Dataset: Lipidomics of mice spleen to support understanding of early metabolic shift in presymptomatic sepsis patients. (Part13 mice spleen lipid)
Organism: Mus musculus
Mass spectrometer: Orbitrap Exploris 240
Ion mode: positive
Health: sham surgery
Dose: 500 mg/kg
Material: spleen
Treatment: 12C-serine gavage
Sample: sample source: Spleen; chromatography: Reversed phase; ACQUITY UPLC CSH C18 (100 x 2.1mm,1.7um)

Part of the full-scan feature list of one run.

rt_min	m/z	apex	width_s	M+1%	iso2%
6.19	901.262	2.9e6	8	-	-
6.25	718.539	6.8e5	8	-	-
6.26	519.139	4.2e6	6	-	-
6.26	520.140	2.5e6	5	-	-
6.26	582.473	1.8e6	6	-	-
6.26	504.109	5.9e5	5	-	-
6.26	669.155	5.8e5	3	-	-
6.26	300.145	5.6e5	5	-	-
6.27	609.188	2.3e6	5	-	-
6.27	610.189	1.6e6	6	-	-
6.27	757.557	1.6e6	10	34	-
6.27	611.188	1.2e6	4	-	-
6.28	654.247	1.2e6	3	45	-
6.28	691.182	5.8e5	6	-	-
6.29	728.231	2.4e6	6	73	-
6.29	716.230	6.7e5	6	73	82
6.29	583.476	5.4e5	5	-	-
6.29	637.185	5.0e5	5	-	-
6.30	579.106	3.7e6	6	47	30
6.30	707.169	3.7e6	7	63	46
6.30	563.074	3.4e6	6	56	42
6.30	758.276	2.7e6	7	57	39
6.30	475.004	1.2e6	7	-	-
6.30	769.140	1.0e6	6	74	60
6.30	655.195	8.9e5	5	63	59
6.30	476.003	6.8e5	6	-	-
6.30	612.163	5.9e5	5	-	-
6.30	477.002	4.7e5	5	-	-
6.30	667.176	4.6e5	6	-	-
6.32	727.234	9.2e5	7	-	-
6.33	801.161	1.8e6	5	79	66
6.33	990.215	6.5e5	11	-	-
6.33	877.162	4.6e5	8	84	102
6.33	804.551	4.3e5	7	-	-
6.35	820.173	5.3e6	6	71	39
6.35	729.122	1.5e6	6	64	70
6.35	857.129	1.5e6	10	81	68
6.35	628.193	1.2e6	5	62	43
6.35	927.252	4.2e5	5	83	-
6.35	935.126	4.1e5	7	-	-
